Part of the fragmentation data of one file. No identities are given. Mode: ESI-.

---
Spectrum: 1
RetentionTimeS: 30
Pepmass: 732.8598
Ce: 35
ms2:
  - [588.8970, 1000]
  - [452.9226, 740]
  - [520.9098, 684]
  - [316.9482, 645]
  - [384.9354, 571]
  - [656.8843, 486]
  - [248.9609, 417]
  - [672.8582, 185]
  - [604.8706, 152]
  - [536.8838, 105]

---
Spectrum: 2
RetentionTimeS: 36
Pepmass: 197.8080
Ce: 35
ms2:
  - [162.8390, 1000]
  - [131.0233, 491]
  - [129.0193, 407]
  - [160.8420, 348]
  - [179.0445, 129]
  - [130.0226, 78]
  - [96.9601, 61]
  - [99.0087, 53]
  - [161.0337, 51]
  - [101.0127, 44]

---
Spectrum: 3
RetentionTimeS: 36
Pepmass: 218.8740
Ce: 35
ms2:
  - [180.0592, 1000]
  - [176.8606, 976]
  - [181.0710, 432]
  - [89.0243, 417]
  - [90.0277, 351]
  - [92.9279, 319]
  - [160.0612, 289]
  - [162.0486, 231]
  - [144.0381, 210]
  - [162.0227, 206]

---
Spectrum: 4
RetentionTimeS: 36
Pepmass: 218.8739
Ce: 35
ms2:
  - [200.0562, 1000]
  - [146.0456, 513]
  - [180.0592, 408]
  - [124.0072, 260]
  - [160.0613, 193]
  - [181.0713, 180]
  - [128.0352, 144]
  - [176.8605, 130]
  - [92.9279, 117]
  - [89.0243, 117]

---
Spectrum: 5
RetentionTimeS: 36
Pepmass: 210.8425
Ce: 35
ms2:
  - [94.9252, 1000]
  - [92.9282, 959]
  - [165.8439, 175]
  - [127.8703, 128]
  - [129.8674, 84]
  - [193.0229, 34]
  - [167.8410, 24]
  - [167.8841, 17]
  - [194.0070, 13]
  - [174.8393, 11]

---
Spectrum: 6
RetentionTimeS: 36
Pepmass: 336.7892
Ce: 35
ms2:
  - [268.8010, 1000]
  - [160.8424, 60]
  - [279.9529, 51]
  - [162.8407, 50]
  - [277.0419, 48]
  - [277.0736, 48]
  - [278.0880, 28]
  - [210.8426, 24]
  - [318.0537, 22]
  - [247.0632, 19]

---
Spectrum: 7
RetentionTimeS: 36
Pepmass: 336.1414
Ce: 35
ms2:
  - [216.0988, 1000]
  - [218.0200, 986]
  - [246.1094, 569]
  - [268.8007, 249]
  - [174.0884, 125]
  - [217.1027, 96]
  - [146.0459, 81]
  - [277.0731, 79]
  - [288.1200, 60]
  - [248.0308, 59]

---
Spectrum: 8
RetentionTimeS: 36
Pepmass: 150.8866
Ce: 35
ms2:
  - [92.9279, 1000]
  - [101.0242, 11]
  - [71.0135, 11]

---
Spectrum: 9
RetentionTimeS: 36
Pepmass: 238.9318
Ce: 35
ms2:
  - [102.9564, 1000]
  - [112.9852, 44]
  - [170.9439, 28]
  - [96.9214, 17]
  - [145.0976, 16]
  - [94.9244, 15]
  - [210.0190, 11]

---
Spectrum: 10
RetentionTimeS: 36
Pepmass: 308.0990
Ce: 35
ms2:
  - [187.0723, 1000]
  - [188.0095, 151]
  - [188.0564, 83]
  - [290.0879, 78]
  - [146.0459, 54]
  - [200.0563, 51]
  - [218.0670, 50]
  - [170.0458, 49]
  - [188.0761, 46]
  - [217.0829, 35]

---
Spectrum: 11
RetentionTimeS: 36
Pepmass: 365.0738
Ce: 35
ms2:
  - [245.0311, 1000]
  - [245.9683, 137]
  - [245.0675, 97]
  - [307.1146, 73]
  - [275.0414, 33]
  - [187.0726, 33]
  - [246.0352, 32]
  - [203.0207, 28]
  - [308.0518, 21]
  - [239.1015, 15]

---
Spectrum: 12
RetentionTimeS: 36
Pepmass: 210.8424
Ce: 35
ms2:
  - [94.9250, 1000]
  - [92.9280, 957]
  - [193.0228, 107]
  - [174.0881, 71]
  - [175.0246, 58]
  - [194.0068, 35]
  - [168.0775, 31]
  - [173.1039, 27]
  - [154.0618, 27]
  - [154.0119, 19]

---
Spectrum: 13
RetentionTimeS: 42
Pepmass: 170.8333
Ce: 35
ms2:
  - [126.0558, 1000]
  - [126.8808, 116]
  - [70.0297, 95]
  - [127.0399, 55]
  - [96.0453, 53]
  - [127.0590, 51]
  - [154.0144, 50]
  - [78.9588, 48]
  - [102.9566, 32]
  - [127.0873, 29]

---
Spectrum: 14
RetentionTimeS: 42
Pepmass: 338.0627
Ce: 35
ms2:
  - [218.0199, 1000]
  - [270.7978, 48]
  - [219.0234, 41]
  - [280.1033, 41]
  - [294.0358, 39]
  - [160.0614, 23]
  - [222.8076, 21]
  - [173.9937, 20]
  - [169.9988, 16]
  - [264.1089, 13]

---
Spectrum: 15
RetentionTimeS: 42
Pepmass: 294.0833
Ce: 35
ms2:
  - [174.0406, 1000]
  - [174.0768, 65]
  - [175.0442, 43]
  - [130.0510, 31]
  - [128.0352, 17]
  - [250.0931, 15]
  - [275.0707, 13]
  - [132.0301, 13]
  - [222.0358, 12]

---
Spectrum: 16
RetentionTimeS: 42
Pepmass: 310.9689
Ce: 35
ms2:
  - [195.0510, 1000]
  - [253.0096, 144]
  - [193.0354, 71]
  - [196.0545, 48]
  - [220.9179, 23]
  - [192.9887, 13]
  - [250.9941, 11]

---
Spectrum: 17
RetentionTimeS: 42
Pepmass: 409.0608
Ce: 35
ms2:
  - [319.0282, 1000]
  - [228.9967, 145]
  - [320.0318, 74]
  - [193.0355, 56]
  - [215.0175, 25]
  - [331.0284, 13]
  - [230.0001, 11]

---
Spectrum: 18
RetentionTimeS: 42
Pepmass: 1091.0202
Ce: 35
ms2:
  - [898.9913, 1000]
  - [706.9641, 344]
  - [899.9936, 153]
  - [707.9673, 22]

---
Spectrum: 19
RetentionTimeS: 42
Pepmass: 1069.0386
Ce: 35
ms2:
  - [684.9822, 1000]
  - [877.0089, 671]
  - [878.0123, 120]
  - [685.9853, 98]
  - [876.9358, 12]
  - [492.9552, 10]
  - [942.9542, 10]

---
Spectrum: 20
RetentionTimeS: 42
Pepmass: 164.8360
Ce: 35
ms2:
  - [121.0292, 1000]
  - [105.0190, 135]
  - [100.0401, 127]
  - [147.0448, 83]
  - [147.0294, 64]
  - [62.9908, 63]
  - [146.0171, 55]
  - [129.0188, 52]
  - [136.9319, 47]
  - [127.8696, 40]

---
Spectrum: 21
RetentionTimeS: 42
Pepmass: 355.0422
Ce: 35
ms2:
  - [297.0825, 1000]
  - [319.0644, 319]
  - [298.0861, 76]
  - [156.9678, 33]
  - [295.0203, 24]
  - [320.0679, 24]
  - [193.0356, 19]
  - [337.0774, 16]

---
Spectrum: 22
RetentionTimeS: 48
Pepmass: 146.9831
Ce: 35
ms2:
  - [89.0242, 1000]
  - [128.0350, 77]
  - [74.0246, 33]
  - [129.0190, 18]
  - [116.0350, 13]
  - [102.0557, 11]

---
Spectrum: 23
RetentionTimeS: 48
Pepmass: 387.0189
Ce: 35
ms2:
  - [191.0192, 1000]
  - [282.9808, 431]
  - [213.0012, 418]
  - [369.0075, 100]
  - [324.9915, 85]
  - [296.9966, 65]
  - [343.0278, 63]
  - [111.0083, 59]
  - [192.0226, 42]
  - [169.0113, 30]

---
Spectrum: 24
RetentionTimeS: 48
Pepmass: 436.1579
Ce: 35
ms2:
  - [392.1670, 1000]
  - [316.1148, 808]
  - [393.1701, 140]
  - [317.1183, 88]
  - [272.1252, 57]
  - [170.0461, 52]
  - [374.1562, 45]
  - [418.1456, 32]
  - [274.1043, 29]
  - [346.1257, 16]

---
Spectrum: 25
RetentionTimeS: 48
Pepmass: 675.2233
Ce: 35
ms2:
  - [657.2107, 1000]
  - [658.2129, 213]
  - [526.1422, 54]
  - [639.2002, 39]
  - [527.1452, 14]
  - [640.1871, 11]
  - [453.1386, 11]

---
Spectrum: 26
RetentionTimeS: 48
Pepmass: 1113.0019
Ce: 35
ms2:
  - [920.9730, 1000]
  - [921.9752, 145]
  - [728.9461, 72]

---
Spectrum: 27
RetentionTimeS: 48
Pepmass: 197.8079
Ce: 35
ms2:
  - [162.8388, 1000]
  - [160.8417, 412]
  - [125.0091, 203]
  - [126.9887, 181]
  - [175.9413, 82]
  - [161.0452, 65]
  - [154.0619, 65]
  - [154.9798, 58]
  - [154.9544, 50]
  - [152.9644, 49]

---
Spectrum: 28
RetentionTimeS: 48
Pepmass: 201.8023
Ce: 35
ms2:
  - [164.8358, 1000]
  - [128.9003, 437]
  - [89.0241, 376]
  - [166.8329, 297]
  - [157.8551, 95]
  - [182.9552, 58]
  - [180.9579, 53]
  - [156.9825, 39]
  - [190.9879, 31]
  - [165.8359, 31]

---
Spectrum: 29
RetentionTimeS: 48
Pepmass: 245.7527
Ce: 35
ms2:
  - [167.0208, 1000]
  - [164.8358, 859]
  - [202.8919, 611]
  - [174.8605, 578]
  - [127.8699, 265]
  - [166.8329, 111]
  - [189.0028, 92]
  - [152.9953, 61]
  - [201.9064, 54]
  - [201.8705, 42]

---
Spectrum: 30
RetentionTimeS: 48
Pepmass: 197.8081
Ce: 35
ms2:
  - [162.8388, 1000]
  - [160.8418, 367]
  - [154.0619, 221]
  - [127.0511, 196]
  - [161.0452, 177]
  - [140.0463, 159]
  - [101.0242, 90]
  - [72.0452, 48]
  - [140.0098, 13]
  - [113.0240, 12]

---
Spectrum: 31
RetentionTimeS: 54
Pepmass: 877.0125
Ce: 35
ms2:
  - [684.9824, 1000]
  - [685.9846, 116]
  - [492.9554, 17]

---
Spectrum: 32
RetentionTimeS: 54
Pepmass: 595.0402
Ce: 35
ms2:
  - [427.0098, 1000]
  - [428.0133, 98]
  - [425.9964, 16]

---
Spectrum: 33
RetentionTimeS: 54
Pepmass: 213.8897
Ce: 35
ms2:
  - [125.8732, 1000]
  - [169.8993, 107]
  - [178.9202, 31]
  - [169.8812, 31]
  - [170.9440, 27]
  - [194.9907, 21]

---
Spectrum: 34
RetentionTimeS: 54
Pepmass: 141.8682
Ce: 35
ms2:
  - [141.8678, 1000]
  - [123.9017, 30]
  - [87.0085, 19]
  - [112.9224, 12]
  - [95.0132, 10]
  - [113.0237, 10]
  - [113.0351, 9]
  - [113.0712, 9]
  - [85.0401, 7]
  - [98.0241, 7]

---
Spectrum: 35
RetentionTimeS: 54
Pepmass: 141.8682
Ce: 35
ms2:
  - [141.8678, 1000]
  - [98.0357, 234]
  - [98.0073, 53]
  - [78.9185, 42]
  - [97.0039, 33]
  - [97.9879, 22]
  - [123.9013, 22]
  - [99.0081, 21]
  - [124.0147, 19]
  - [113.0237, 12]

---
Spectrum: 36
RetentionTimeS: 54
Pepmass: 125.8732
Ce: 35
ms2:
  - [89.0241, 1000]
  - [90.0275, 102]
  - [82.0293, 35]
  - [78.9183, 27]
  - [94.9801, 26]

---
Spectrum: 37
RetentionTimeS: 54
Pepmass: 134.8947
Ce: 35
ms2:
  - [92.0251, 1000]
  - [88.0482, 281]
  - [75.0084, 229]
  - [117.0188, 130]
  - [116.0065, 125]
  - [59.0133, 116]
  - [87.0445, 84]
  - [89.0237, 70]
  - [71.0135, 31]
  - [82.0438, 10]

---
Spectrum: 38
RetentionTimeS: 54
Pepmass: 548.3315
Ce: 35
ms2:
  - [304.1880, 1000]
  - [414.2244, 889]
  - [530.3189, 806]
  - [396.2138, 236]
  - [286.1771, 224]
  - [377.2405, 222]
  - [531.3225, 205]
  - [474.2926, 200]
  - [420.2830, 156]
  - [268.1673, 135]

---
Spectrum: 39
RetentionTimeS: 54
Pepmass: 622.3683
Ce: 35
ms2:
  - [604.3554, 1000]
  - [304.1880, 721]
  - [414.2245, 552]
  - [548.3299, 289]
  - [605.3583, 205]
  - [286.1776, 159]
  - [494.3188, 153]
  - [396.2147, 135]
  - [268.1666, 119]
  - [384.2138, 108]

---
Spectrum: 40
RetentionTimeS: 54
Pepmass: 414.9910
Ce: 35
ms2:
  - [357.0309, 1000]
  - [379.0128, 986]
  - [358.0340, 100]
  - [380.0156, 86]
  - [167.0206, 63]
  - [224.9794, 61]
  - [378.8736, 42]
  - [183.0156, 26]
  - [376.8285, 23]
  - [248.7413, 20]

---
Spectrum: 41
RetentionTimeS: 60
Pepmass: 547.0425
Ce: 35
ms2:
  - [357.0311, 1000]
  - [379.0133, 167]
  - [358.0338, 86]
  - [167.0220, 17]
  - [380.0157, 11]

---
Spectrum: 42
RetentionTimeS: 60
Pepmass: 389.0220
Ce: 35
ms2:
  - [346.0149, 1000]
  - [248.0037, 488]
  - [183.0160, 167]
  - [345.0310, 90]
  - [303.0094, 66]
  - [167.0211, 65]
  - [302.0254, 65]
  - [347.0178, 60]
  - [263.9461, 53]
  - [345.9945, 42]

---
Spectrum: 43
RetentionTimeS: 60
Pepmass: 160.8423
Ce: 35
ms2:
  - [125.8729, 1000]
  - [141.8678, 967]
  - [143.8648, 755]
  - [131.0347, 251]
  - [73.0290, 196]
  - [113.0238, 194]
  - [101.0237, 181]
  - [59.0133, 91]
  - [142.8676, 77]
  - [87.0083, 46]

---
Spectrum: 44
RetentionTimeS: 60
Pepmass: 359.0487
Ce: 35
ms2:
  - [191.0192, 1000]
  - [111.0082, 48]
  - [192.0225, 45]
  - [167.0206, 36]
  - [168.0239, 24]
  - [254.9820, 11]
  - [314.9426, 10]
  - [173.0088, 10]

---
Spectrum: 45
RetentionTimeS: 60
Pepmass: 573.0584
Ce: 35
ms2:
  - [405.0289, 1000]
  - [406.0336, 106]
  - [381.0298, 82]
  - [404.0146, 45]
  - [511.8716, 43]
  - [510.8706, 30]
  - [403.0121, 22]
  - [191.0197, 20]
  - [448.9934, 17]
  - [475.9284, 16]

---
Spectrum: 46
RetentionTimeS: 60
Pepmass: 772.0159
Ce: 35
ms2:
  - [435.9573, 1000]
  - [603.9854, 896]
  - [411.9585, 202]
  - [604.9875, 182]
  - [436.9605, 132]
  - [667.8317, 38]
  - [599.8319, 35]
  - [668.8306, 29]
  - [331.9463, 29]
  - [581.8203, 25]

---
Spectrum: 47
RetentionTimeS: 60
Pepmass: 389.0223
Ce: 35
ms2:
  - [346.0151, 1000]
  - [248.0039, 457]
  - [183.0162, 207]
  - [346.7986, 121]
  - [270.7982, 111]
  - [345.0315, 98]
  - [303.0093, 72]
  - [302.0257, 70]
  - [167.0212, 60]
  - [272.7952, 59]

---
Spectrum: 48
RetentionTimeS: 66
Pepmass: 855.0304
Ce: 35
ms2:
  - [663.0004, 1000]
  - [664.0030, 115]

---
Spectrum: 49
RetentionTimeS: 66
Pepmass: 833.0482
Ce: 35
ms2:
  - [641.0184, 1000]
  - [448.9920, 678]
  - [642.0216, 125]
  - [449.9955, 49]
  - [344.9813, 16]

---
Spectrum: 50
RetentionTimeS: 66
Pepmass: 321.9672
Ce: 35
ms2:
  - [285.9892, 1000]
  - [286.9920, 69]
  - [304.7499, 23]
  - [283.9939, 22]
  - [264.9683, 19]
  - [195.8109, 11]

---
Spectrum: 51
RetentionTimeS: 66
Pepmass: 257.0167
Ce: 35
ms2:
  - [167.0209, 1000]
  - [228.9219, 141]
  - [213.9111, 97]
  - [171.0061, 79]
  - [168.0242, 62]
  - [229.9299, 52]
  - [185.9161, 43]
  - [231.9216, 33]
  - [221.8420, 32]
  - [158.9051, 28]

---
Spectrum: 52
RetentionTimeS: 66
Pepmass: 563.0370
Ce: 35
ms2:
  - [520.0310, 1000]
  - [379.0131, 164]
  - [437.9837, 153]
  - [394.9789, 136]
  - [521.0355, 113]
  - [357.0313, 92]
  - [520.0006, 86]
  - [380.0163, 21]
  - [438.9855, 16]
  - [395.9810, 14]

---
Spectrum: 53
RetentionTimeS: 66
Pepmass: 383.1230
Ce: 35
ms2:
  - [202.0482, 1000]
  - [180.0662, 491]
  - [167.0207, 176]
  - [203.0517, 58]
  - [163.0397, 40]
  - [181.0697, 32]
  - [246.9612, 22]
  - [215.0669, 19]
  - [134.0468, 15]
  - [347.2079, 13]

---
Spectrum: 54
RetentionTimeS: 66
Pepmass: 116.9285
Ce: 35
ms2:
  - [74.0245, 1000]
  - [73.0293, 350]
  - [88.0401, 303]
  - [71.0497, 224]
  - [71.0132, 120]
  - [99.0079, 94]
  - [98.0241, 94]
  - [59.0133, 56]
  - [87.0081, 55]
  - [75.0276, 39]

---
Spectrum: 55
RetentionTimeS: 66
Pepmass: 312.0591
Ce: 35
ms2:
  - [167.0207, 1000]
  - [273.9590, 36]
  - [168.0242, 34]
  - [268.9825, 34]
  - [293.2116, 28]
  - [275.9554, 28]
  - [253.9905, 21]
  - [295.2280, 12]
  - [92.9275, 11]
  - [269.9634, 10]

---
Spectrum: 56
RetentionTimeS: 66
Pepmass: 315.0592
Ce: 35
ms2:
  - [167.0213, 1000]
  - [147.0302, 131]
  - [271.0516, 100]
  - [160.8424, 67]
  - [276.9116, 48]
  - [168.0249, 36]
  - [296.9942, 33]
  - [184.8586, 33]
  - [129.0197, 28]
  - [256.9169, 27]

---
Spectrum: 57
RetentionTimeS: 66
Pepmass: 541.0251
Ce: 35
ms2:
  - [416.0017, 1000]
  - [498.0179, 488]
  - [372.9962, 208]
  - [391.0066, 126]
  - [417.0043, 82]
  - [357.0312, 59]
  - [499.0208, 56]
  - [455.0131, 39]
  - [497.0399, 21]
  - [373.9996, 19]

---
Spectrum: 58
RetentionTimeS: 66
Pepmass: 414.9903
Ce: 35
ms2:
  - [357.0310, 1000]
  - [379.0129, 911]
  - [372.9962, 608]
  - [391.0067, 449]
  - [371.1125, 145]
  - [358.0340, 125]
  - [380.0154, 85]
  - [207.0389, 59]
  - [224.9795, 56]
  - [167.0215, 50]

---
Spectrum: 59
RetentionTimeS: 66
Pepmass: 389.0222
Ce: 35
ms2:
  - [346.0152, 1000]
  - [248.0037, 483]
  - [183.0161, 147]
  - [334.8695, 143]
  - [345.0310, 82]
  - [361.9808, 57]
  - [302.0247, 53]
  - [347.0181, 44]
  - [263.9474, 36]
  - [303.0095, 36]

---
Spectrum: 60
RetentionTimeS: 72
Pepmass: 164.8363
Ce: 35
ms2:
  - [136.9322, 1000]
  - [127.8701, 421]
  - [147.0449, 291]
  - [125.8729, 172]
  - [136.0401, 158]
  - [145.8618, 79]
  - [121.9991, 39]
  - [129.0187, 29]
  - [89.0241, 27]
  - [129.8666, 24]

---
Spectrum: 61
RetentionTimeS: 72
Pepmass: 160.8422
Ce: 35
ms2:
  - [141.8680, 1000]
  - [143.8650, 455]
  - [125.8731, 447]
  - [142.0507, 79]
  - [142.8681, 53]
  - [123.8775, 19]
  - [116.9275, 13]
  - [73.0288, 10]

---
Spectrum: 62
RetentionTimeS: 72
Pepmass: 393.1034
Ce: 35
ms2:
  - [185.0566, 1000]
  - [207.0385, 221]
  - [141.0668, 109]
  - [186.0601, 46]
  - [208.0420, 11]

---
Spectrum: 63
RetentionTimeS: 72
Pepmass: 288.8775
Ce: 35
ms2:
  - [252.9000, 1000]
  - [160.8419, 219]
  - [125.8731, 150]
  - [208.9102, 83]
  - [253.9029, 43]
  - [250.9042, 26]
  - [160.0614, 15]
  - [200.0561, 12]
  - [162.8388, 11]

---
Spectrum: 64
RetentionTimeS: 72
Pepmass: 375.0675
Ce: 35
ms2:
  - [167.0210, 1000]
  - [168.0246, 35]
  - [331.0227, 17]
  - [340.1412, 16]
  - [124.0154, 14]

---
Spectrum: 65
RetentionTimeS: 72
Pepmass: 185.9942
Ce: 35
ms2:
  - [128.0351, 1000]
  - [129.0384, 19]

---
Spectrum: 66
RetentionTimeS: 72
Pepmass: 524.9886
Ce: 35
ms2:
  - [427.0098, 1000]
  - [428.0130, 130]
  - [332.9610, 33]

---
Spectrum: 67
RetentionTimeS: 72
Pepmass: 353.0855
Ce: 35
ms2:
  - [167.0210, 1000]
  - [291.1097, 181]
  - [162.8391, 116]
  - [294.8915, 79]
  - [207.0386, 41]
  - [168.0244, 37]
  - [316.8762, 23]
  - [185.0567, 23]
  - [292.8941, 22]
  - [292.1135, 18]

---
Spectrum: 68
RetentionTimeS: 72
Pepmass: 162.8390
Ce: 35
ms2:
  - [128.0349, 1000]
  - [101.0241, 195]
  - [125.8728, 159]
  - [103.0033, 138]
  - [145.0138, 133]
  - [73.0290, 98]
  - [118.9918, 83]
  - [119.0344, 81]
  - [59.0134, 81]
  - [143.8644, 78]

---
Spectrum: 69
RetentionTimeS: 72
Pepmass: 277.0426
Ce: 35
ms2:
  - [149.0334, 1000]
  - [249.0467, 684]
  - [207.0387, 588]
  - [209.0543, 573]
  - [231.0362, 538]
  - [125.0359, 274]
  - [220.0202, 219]
  - [247.0310, 204]
  - [232.9783, 195]
  - [251.0625, 192]

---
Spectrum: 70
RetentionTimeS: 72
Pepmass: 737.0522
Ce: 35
ms2:
  - [569.0226, 1000]
  - [400.9952, 315]
  - [357.0315, 189]
  - [570.0252, 125]
  - [547.0413, 87]
  - [693.1505, 38]
  - [401.9981, 34]
  - [552.1325, 25]
  - [568.0146, 22]
  - [694.1524, 22]

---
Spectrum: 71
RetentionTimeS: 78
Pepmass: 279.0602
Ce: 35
ms2:
  - [128.0351, 1000]
  - [129.0384, 37]
  - [151.0258, 11]
  - [147.9382, 11]

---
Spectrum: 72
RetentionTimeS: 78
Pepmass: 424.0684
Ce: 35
ms2:
  - [295.0245, 1000]
  - [296.0277, 73]
  - [405.0724, 11]

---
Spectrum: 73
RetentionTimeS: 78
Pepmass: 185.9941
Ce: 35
ms2:
  - [128.0352, 1000]
  - [129.0384, 25]
  - [141.0669, 20]

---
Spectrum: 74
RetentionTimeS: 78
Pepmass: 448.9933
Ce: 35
ms2:
  - [344.9814, 1000]
  - [386.9920, 297]
  - [315.0073, 142]
  - [345.9848, 78]
  - [274.9760, 36]
  - [282.9811, 34]
  - [300.9917, 30]
  - [387.9955, 26]
  - [343.0025, 23]
  - [388.9711, 21]

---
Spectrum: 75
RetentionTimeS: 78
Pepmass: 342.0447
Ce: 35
ms2:
  - [191.0196, 1000]
  - [213.0016, 130]
  - [111.0089, 54]
  - [192.0231, 50]
  - [252.0877, 41]
  - [180.0667, 31]
  - [295.0243, 29]
  - [324.0337, 18]
  - [294.0980, 16]
  - [255.0195, 13]

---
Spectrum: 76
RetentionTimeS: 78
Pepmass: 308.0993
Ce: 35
ms2:
  - [128.0350, 1000]
  - [129.0383, 34]
  - [191.0195, 12]

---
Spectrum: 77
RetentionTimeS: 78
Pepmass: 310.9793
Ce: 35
ms2:
  - [191.0193, 1000]
  - [192.0227, 46]
  - [292.9688, 45]
  - [111.0083, 31]
  - [293.0389, 23]

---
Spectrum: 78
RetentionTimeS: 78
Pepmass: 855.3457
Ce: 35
ms2:
  - [416.1783, 1000]
  - [438.1601, 939]
  - [398.1680, 223]
  - [420.1498, 222]
  - [417.1815, 118]
  - [439.1629, 109]
  - [399.1701, 30]
  - [421.1531, 13]
  - [727.0784, 12]

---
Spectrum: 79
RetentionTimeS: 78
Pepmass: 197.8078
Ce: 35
ms2:
  - [178.8839, 1000]
  - [162.8388, 787]
  - [87.0084, 446]
  - [126.9047, 320]
  - [138.9703, 312]
  - [154.9798, 311]
  - [126.9884, 305]
  - [151.0609, 272]
  - [160.8418, 264]
  - [125.0090, 220]

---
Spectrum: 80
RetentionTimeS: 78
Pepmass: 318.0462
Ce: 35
ms2:
  - [167.0211, 1000]
  - [168.0246, 38]
  - [279.9076, 10]
  - [281.9063, 10]

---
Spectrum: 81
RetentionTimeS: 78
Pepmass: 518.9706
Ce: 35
ms2:
  - [420.9931, 1000]
  - [421.9964, 129]
  - [474.8867, 34]
  - [475.9027, 24]
  - [326.9328, 19]
  - [501.0303, 12]
  - [448.9077, 10]

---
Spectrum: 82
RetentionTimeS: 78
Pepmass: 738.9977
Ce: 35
ms2:
  - [546.9682, 1000]
  - [448.9918, 997]
  - [641.0186, 639]
  - [634.8927, 265]
  - [449.9954, 119]
  - [642.0219, 107]
  - [547.9716, 104]
  - [694.9081, 58]
  - [635.8957, 44]
  - [676.9074, 40]

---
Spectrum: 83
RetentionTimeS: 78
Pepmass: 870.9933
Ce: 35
ms2:
  - [678.9660, 1000]
  - [679.9696, 126]
  - [486.9388, 17]

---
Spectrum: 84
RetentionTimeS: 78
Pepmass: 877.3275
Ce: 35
ms2:
  - [416.1783, 1000]
  - [398.1675, 233]
  - [748.0973, 224]
  - [417.1808, 107]
  - [749.0996, 52]
  - [748.2876, 42]
  - [399.1698, 23]

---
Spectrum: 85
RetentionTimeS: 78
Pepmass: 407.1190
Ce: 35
ms2:
  - [191.0193, 1000]
  - [256.0935, 724]
  - [192.0227, 617]
  - [193.0237, 545]
  - [302.9929, 205]
  - [389.0228, 163]
  - [388.0211, 128]
  - [388.9934, 88]
  - [278.0757, 88]
  - [232.9880, 69]

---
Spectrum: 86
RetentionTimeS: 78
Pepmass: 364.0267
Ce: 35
ms2:
  - [260.0152, 1000]
  - [302.0258, 142]
  - [238.0333, 118]
  - [319.9610, 83]
  - [191.0197, 71]
  - [261.0187, 67]
  - [304.0057, 67]
  - [230.0412, 60]
  - [346.8770, 46]
  - [281.9445, 44]

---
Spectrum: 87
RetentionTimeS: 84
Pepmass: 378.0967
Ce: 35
ms2:
  - [342.1189, 1000]
  - [343.1223, 107]
  - [252.0874, 43]
  - [341.0568, 12]
  - [180.0662, 11]

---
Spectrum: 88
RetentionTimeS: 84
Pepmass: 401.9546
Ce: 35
ms2:
  - [343.9947, 1000]
  - [344.9976, 94]
  - [286.9973, 30]
  - [341.9995, 21]

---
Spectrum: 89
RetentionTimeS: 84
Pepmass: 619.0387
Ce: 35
ms2:
  - [427.0102, 1000]
  - [428.0134, 86]
  - [409.0001, 10]

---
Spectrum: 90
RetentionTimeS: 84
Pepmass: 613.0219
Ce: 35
ms2:
  - [420.9934, 1000]
  - [421.9964, 86]
  - [402.9829, 52]
  - [316.9825, 32]

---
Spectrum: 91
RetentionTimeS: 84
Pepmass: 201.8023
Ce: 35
ms2:
  - [164.8360, 1000]
  - [156.9830, 498]
  - [157.8553, 372]
  - [184.0613, 372]
  - [130.0873, 361]
  - [166.8330, 342]
  - [190.9884, 262]
  - [128.9006, 217]
  - [156.0663, 215]
  - [140.0715, 186]

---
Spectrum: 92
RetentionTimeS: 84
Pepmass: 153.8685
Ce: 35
ms2:
  - [111.0085, 1000]
  - [87.0085, 504]
  - [136.9173, 271]
  - [125.8727, 121]
  - [112.0398, 106]
  - [137.0349, 94]
  - [127.0007, 88]
  - [136.0510, 88]
  - [125.0239, 85]
  - [109.0289, 80]

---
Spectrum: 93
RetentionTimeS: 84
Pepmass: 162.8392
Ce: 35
ms2:
  - [103.0035, 1000]
  - [125.8730, 452]
  - [127.8700, 258]
  - [143.8646, 189]
  - [119.0498, 133]
  - [59.0136, 115]
  - [101.0239, 107]
  - [118.9920, 69]
  - [144.9667, 60]
  - [75.0084, 57]

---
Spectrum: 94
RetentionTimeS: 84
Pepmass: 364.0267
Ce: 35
ms2:
  - [260.0150, 1000]
  - [347.1091, 359]
  - [191.0194, 143]
  - [321.1300, 143]
  - [302.0254, 133]
  - [238.0330, 103]
  - [245.0777, 94]
  - [319.8890, 78]
  - [227.0668, 76]
  - [346.8773, 62]

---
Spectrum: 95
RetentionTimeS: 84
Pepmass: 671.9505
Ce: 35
ms2:
  - [479.9217, 1000]
  - [480.9261, 328]
  - [435.9320, 76]
  - [345.9365, 30]
  - [329.9417, 15]
  - [461.9108, 13]
  - [363.9471, 10]

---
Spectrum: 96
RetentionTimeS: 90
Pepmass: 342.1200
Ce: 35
ms2:
  - [252.0875, 1000]
  - [180.0664, 859]
  - [294.0980, 391]
  - [191.0195, 98]
  - [282.0979, 97]
  - [253.0909, 84]
  - [181.0697, 64]
  - [222.0769, 52]
  - [264.0872, 44]
  - [305.9175, 37]

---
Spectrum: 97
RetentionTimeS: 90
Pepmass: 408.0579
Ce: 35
ms2:
  - [282.0487, 1000]
  - [246.0043, 677]
  - [318.0253, 539]
  - [350.0982, 359]
  - [294.0485, 169]
  - [188.0457, 105]
  - [292.1399, 98]
  - [369.9236, 91]
  - [283.0522, 68]
  - [372.0806, 53]

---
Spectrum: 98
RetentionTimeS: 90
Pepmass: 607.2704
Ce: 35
ms2:
  - [517.2370, 1000]
  - [445.2161, 769]
  - [224.0901, 239]
  - [518.2403, 131]
  - [355.1846, 124]
  - [427.2057, 100]
  - [446.2194, 83]
  - [292.1400, 78]
  - [236.0902, 60]
  - [202.1081, 44]

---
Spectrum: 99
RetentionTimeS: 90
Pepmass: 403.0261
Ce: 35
ms2:
  - [325.0477, 1000]
  - [212.0001, 817]
  - [359.0353, 412]
  - [343.9949, 177]
  - [281.0579, 107]
  - [247.0702, 91]
  - [168.0103, 89]
  - [326.0502, 81]
  - [213.0029, 57]
  - [344.9977, 52]

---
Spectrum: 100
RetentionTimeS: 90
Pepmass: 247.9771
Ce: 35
ms2:
  - [169.9990, 1000]
  - [90.9392, 94]
  - [211.9997, 76]
  - [112.0405, 70]
  - [203.9861, 67]
  - [160.8420, 45]
  - [171.0024, 39]
  - [201.9588, 30]
  - [203.9738, 22]
  - [191.0197, 20]

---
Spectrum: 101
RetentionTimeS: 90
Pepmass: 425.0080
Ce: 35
ms2:
  - [347.0297, 1000]
  - [348.0319, 176]
  - [366.9842, 126]
  - [382.0381, 65]
  - [381.0178, 64]
  - [405.0010, 54]
  - [189.0407, 49]
  - [378.9895, 33]
  - [346.0522, 22]
  - [380.9724, 22]

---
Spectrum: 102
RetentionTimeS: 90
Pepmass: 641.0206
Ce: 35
ms2:
  - [448.9918, 1000]
  - [449.9953, 81]
  - [344.9817, 10]

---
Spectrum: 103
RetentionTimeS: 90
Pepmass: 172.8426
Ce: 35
ms2:
  - [131.0823, 1000]
  - [111.0085, 823]
  - [110.0972, 662]
  - [130.0506, 363]
  - [129.0190, 340]
  - [156.0564, 158]
  - [128.0714, 110]
  - [154.9983, 94]
  - [128.8774, 92]
  - [130.0871, 77]

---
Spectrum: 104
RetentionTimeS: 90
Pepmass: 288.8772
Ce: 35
ms2:
  - [252.8999, 1000]
  - [243.0620, 648]
  - [160.8417, 252]
  - [125.8728, 136]
  - [200.0560, 129]
  - [208.9100, 79]
  - [162.8388, 58]
  - [271.0575, 44]
  - [253.9022, 36]
  - [111.0198, 32]

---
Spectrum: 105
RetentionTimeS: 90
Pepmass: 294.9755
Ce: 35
ms2:
  - [294.9746, 1000]
  - [268.9955, 896]
  - [228.9805, 70]
  - [269.9989, 45]
  - [206.0122, 41]
  - [268.9738, 40]
  - [226.9874, 38]
  - [266.9798, 37]
  - [191.0199, 36]
  - [250.9486, 28]

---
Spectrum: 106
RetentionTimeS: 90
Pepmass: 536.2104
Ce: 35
ms2:
  - [292.1397, 1000]
  - [202.1082, 207]
  - [345.0513, 121]
  - [447.0469, 116]
  - [293.1431, 80]
  - [244.1186, 65]
  - [431.0882, 43]
  - [446.0428, 41]
  - [347.0669, 37]
  - [346.0568, 35]

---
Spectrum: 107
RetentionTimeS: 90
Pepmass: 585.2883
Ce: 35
ms2:
  - [292.1397, 1000]
  - [202.1082, 232]
  - [460.0806, 96]
  - [293.1435, 84]
  - [459.9176, 79]
  - [244.1187, 75]
  - [457.9220, 53]
  - [495.0589, 28]
  - [232.1182, 26]
  - [311.0462, 24]

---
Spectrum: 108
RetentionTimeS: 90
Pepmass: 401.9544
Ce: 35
ms2:
  - [343.9946, 1000]
  - [325.0474, 396]
  - [211.9995, 358]
  - [359.0351, 141]
  - [344.9975, 91]
  - [281.0576, 48]
  - [168.0097, 44]
  - [357.0735, 42]
  - [355.8349, 41]
  - [247.0697, 40]

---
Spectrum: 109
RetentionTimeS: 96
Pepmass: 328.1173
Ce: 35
ms2:
  - [292.1398, 1000]
  - [293.1433, 90]
  - [202.1082, 68]
  - [311.2225, 26]
  - [224.9074, 18]
  - [130.0871, 13]
  - [292.9418, 11]
  - [309.2068, 10]

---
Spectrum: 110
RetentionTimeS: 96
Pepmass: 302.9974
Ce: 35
ms2:
  - [191.0197, 1000]
  - [213.0016, 175]
  - [176.9048, 151]
  - [216.8972, 69]
  - [192.0232, 41]
  - [111.0089, 36]
  - [284.9853, 34]
  - [198.9827, 29]
  - [258.9081, 16]
  - [199.9412, 14]

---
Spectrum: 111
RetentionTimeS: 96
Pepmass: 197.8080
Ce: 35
ms2:
  - [162.8389, 1000]
  - [160.8419, 366]
  - [151.0488, 256]
  - [149.0331, 171]
  - [126.9036, 120]
  - [87.0088, 67]
  - [125.0353, 54]
  - [135.9016, 49]
  - [169.0588, 39]
  - [127.0008, 27]

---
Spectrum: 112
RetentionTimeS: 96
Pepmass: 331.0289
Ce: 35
ms2:
  - [191.0198, 1000]
  - [213.0017, 263]
  - [111.0091, 48]
  - [192.0233, 44]
  - [313.0177, 43]
  - [199.9779, 28]
  - [169.0120, 16]
  - [226.9488, 16]
  - [246.9772, 13]
  - [214.0051, 11]

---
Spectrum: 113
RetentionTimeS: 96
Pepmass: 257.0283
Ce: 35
ms2:
  - [117.0194, 1000]
  - [195.9469, 87]
  - [139.0014, 58]
  - [118.0228, 34]
  - [170.0036, 33]
  - [200.9492, 31]
  - [213.9573, 15]
  - [99.0089, 13]
  - [73.0297, 11]
  - [238.0832, 11]

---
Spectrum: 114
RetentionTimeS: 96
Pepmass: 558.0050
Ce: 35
ms2:
  - [343.9954, 1000]
  - [344.9980, 81]
  - [300.0059, 50]
  - [191.0209, 36]
  - [366.9850, 30]
  - [256.0162, 15]
  - [539.9921, 13]

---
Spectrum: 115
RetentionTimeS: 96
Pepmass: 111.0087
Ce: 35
ms2:
  - [67.0188, 1000]

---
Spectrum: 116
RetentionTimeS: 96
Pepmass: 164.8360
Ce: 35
ms2:
  - [121.0292, 1000]
  - [147.0448, 377]
  - [136.9320, 335]
  - [128.0350, 140]
  - [127.8697, 75]
  - [136.0398, 37]
  - [101.0237, 34]
  - [96.9595, 20]
  - [125.8728, 18]
  - [119.9070, 16]

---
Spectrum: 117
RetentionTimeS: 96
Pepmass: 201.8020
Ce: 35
ms2:
  - [130.0870, 1000]
  - [166.9959, 499]
  - [164.8358, 402]
  - [145.0139, 273]
  - [110.9696, 220]
  - [156.9592, 188]
  - [166.8329, 123]
  - [142.9658, 119]
  - [160.9765, 87]
  - [128.9003, 78]

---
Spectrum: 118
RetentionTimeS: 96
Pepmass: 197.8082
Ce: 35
ms2:
  - [162.8390, 1000]
  - [160.8419, 361]
  - [180.0778, 148]
  - [139.0012, 83]
  - [78.9590, 60]
  - [169.9671, 51]
  - [96.9597, 47]
  - [126.9882, 43]
  - [175.9408, 32]
  - [186.9628, 31]
